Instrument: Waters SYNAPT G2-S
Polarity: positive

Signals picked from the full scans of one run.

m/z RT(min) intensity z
446.273 3.52 2.9e2 -
157.974 3.52 1.4e2 -
150.113 3.53 1.6e2 -
279.091 3.54 2.6e2 -
325.211 3.54 1.8e2 -
279.094 3.57 1.7e2 -
175.624 3.57 1.6e2 -
194.117 3.57 1.6e2 -
256.964 3.58 2.2e2 -
292.141 3.58 2.0e2 -
199.181 3.58 1.4e2 -
240.231 3.59 2.3e2 -
171.114 3.59 2.0e2 -
262.982 3.61 1.4e2 -
374.317 3.62 1.4e2 -
344.280 3.63 1.7e2 -
125.106 3.63 1.3e2 -
492.279 3.63 2.2e2 -
59.061 3.63 1.7e2 -
199.180 3.64 1.4e2 -
194.117 3.65 1.7e2 -
150.112 3.65 1.4e2 -
477.261 3.66 1.4e2 -
139.123 3.66 2.1e2 -
171.112 3.66 2.1e2 -
205.162 3.66 2.1e2 -
301.283 3.67 1.7e2 -
447.268 3.67 1.6e2 -
331.210 3.67 1.5e2 -
187.126 3.68 1.6e2 -
171.150 3.68 1.5e2 -
171.111 3.69 1.8e2 -
374.317 3.69 1.7e2 -
153.138 3.69 1.5e2 -
463.245 3.69 1.4e2 -
256.962 3.69 1.3e2 -
171.113 3.70 2.0e2 -
325.209 3.70 2.0e2 -
279.093 3.72 2.1e2 -
139.123 3.72 2.8e2 -
256.965 3.73 1.8e2 -
447.248 3.73 2.3e2 -
301.286 3.73 1.9e2 -
199.182 3.73 1.3e2 -
240.231 3.74 3.0e2 -
170.129 3.79 3.1e2 -
274.179 3.80 1.3e2 -
514.293 3.80 1.5e2 -
325.212 3.81 1.7e2 -
448.254 3.81 1.5e2 -
513.306 3.81 1.4e2 -
150.112 3.81 1.4e2 -
171.148 3.81 2.3e2 -
301.285 3.82 2.0e2 -
491.284 3.83 2.9e2 -
171.113 3.83 1.9e2 -
129.103 3.83 2.3e2 -
492.279 3.84 1.8e2 -
421.239 3.84 1.7e2 -
344.277 3.84 1.5e2 -
230.248 3.84 1.4e2 -
167.154 3.85 2.8e2 -
194.117 3.88 2.0e2 -
344.278 3.88 1.5e2 -
240.233 3.89 2.4e2 -
374.319 3.89 2.5e2 -
514.295 3.90 2.3e2 -
492.285 3.91 1.5e2 -
325.209 3.91 1.4e2 -
446.267 3.92 3.1e2 -
171.149 3.92 2.5e2 -
256.964 3.92 1.7e2 -
374.317 3.92 2.1e2 -
262.979 3.92 1.4e2 -
187.126 3.92 1.8e2 -
477.257 3.92 1.7e2 -
301.283 3.93 2.2e2 -
240.231 3.93 2.2e2 -
447.271 3.93 1.3e2 -
448.255 3.95 2.1e2 -
331.213 3.97 1.8e2 -
477.265 3.97 1.4e2 -
374.319 3.98 1.4e2 -
139.122 4.01 2.1e2 -
446.264 4.01 1.5e2 1
492.280 4.02 1.6e2 -
194.118 4.02 1.4e2 -
325.211 4.03 1.8e2 -
150.112 4.03 1.9e2 -
129.102 4.03 1.7e2 -
477.261 4.05 1.7e2 -
187.125 4.05 1.5e2 -
513.311 4.06 1.5e2 -
374.316 4.07 1.7e2 -
463.244 4.07 1.6e2 -
492.273 4.07 1.4e2 -
139.123 4.07 1.6e2 -
175.626 4.08 1.3e2 -
331.212 4.08 1.5e2 -
104.992 4.09 1.6e2 -
256.963 4.10 2.7e2 -
492.284 4.10 1.4e2 -
125.107 4.10 1.9e2 -
477.259 4.10 1.6e2 -
374.313 4.10 1.9e2 -
194.118 4.11 1.7e2 -
279.092 4.11 2.1e2 -
347.166 4.12 1.3e2 -
230.246 4.12 1.6e2 -
59.061 4.13 1.4e2 -
175.625 4.13 1.9e2 -
308.707 4.13 1.5e2 -
170.128 4.14 2.7e2 -
171.113 4.14 2.4e2 -
342.722 4.14 1.5e2 -
448.252 4.15 2.2e2 -
514.293 4.16 1.8e2 -
331.212 4.16 2.1e2 -
205.164 4.17 1.4e2 -
171.150 4.17 2.7e2 -
331.715 4.17 1.5e2 -
291.137 4.17 2.7e2 -
279.089 4.17 1.8e2 -
446.266 4.18 2.8e2 -
448.262 4.18 1.4e2 -
194.116 4.19 1.5e2 -
256.963 4.20 2.8e2 -
374.318 4.20 2.0e2 -
448.252 4.20 2.0e2 -
153.138 4.23 1.6e2 -
301.285 4.24 1.9e2 -
229.050 4.24 1.5e2 -
157.975 4.25 1.7e2 -
492.281 4.26 1.8e2 -
85.029 4.26 1.5e2 -
513.309 4.27 1.4e2 -
477.261 4.28 1.6e2 -
167.154 4.28 3.0e2 -
331.213 4.28 1.6e2 -
158.012 4.29 3.0e2 -
125.107 4.29 1.4e2 -
448.254 4.30 1.5e2 -
279.093 4.31 2.8e2 -
331.715 4.31 1.5e2 -
291.135 4.31 3.0e2 -
313.238 4.31 1.5e2 -
129.103 4.31 2.6e2 -
291.138 4.31 2.6e2 -
513.307 4.31 1.5e2 -
344.279 4.31 1.4e2 -
147.008 4.32 1.4e2 -
157.975 4.32 1.3e2 -
158.014 4.32 2.0e2 -
492.283 4.32 1.6e2 -
301.284 4.33 2.4e2 -
256.963 4.33 1.8e2 -
85.029 4.33 1.5e2 -
279.094 4.34 1.5e2 -
274.179 4.35 1.4e2 -
139.122 4.36 1.6e2 -
492.278 4.36 2.1e2 -
240.232 4.36 1.9e2 -
180.977 4.37 1.4e2 -
230.248 4.37 1.5e2 -
374.322 4.37 1.4e2 -
256.964 4.38 1.6e2 -
374.316 4.38 2.4e2 -
331.715 4.38 1.7e2 -
291.140 4.39 2.8e2 -
448.251 4.39 2.0e2 -
229.050 4.39 1.3e2 -
421.237 4.40 1.6e2 -
129.103 4.41 2.8e2 -
374.315 4.45 2.6e2 -
156.076 4.45 1.8e2 -
514.295 4.45 1.8e2 -
139.123 4.46 2.2e2 -
446.265 4.46 2.6e2 -
492.280 4.46 2.1e2 -
240.232 4.46 1.9e2 -
170.129 4.47 3.0e2 -
171.113 4.47 2.2e2 -
448.257 4.48 1.9e2 -
288.221 4.49 1.8e2 -
279.093 4.49 1.7e2 -
446.269 4.49 2.9e2 -
256.964 4.49 2.0e2 -
171.151 4.50 2.5e2 -
240.234 4.50 1.6e2 -
325.211 4.50 1.3e2 -
170.128 4.51 3.0e2 -
229.052 4.51 1.4e2 -
240.230 4.52 2.3e2 -
344.278 4.52 1.4e2 -
167.154 4.52 2.5e2 -
279.092 4.52 2.4e2 -
388.178 4.53 1.5e2 -
59.061 4.53 1.3e2 -
124.024 4.54 1.3e2 -
129.102 4.54 2.2e2 -
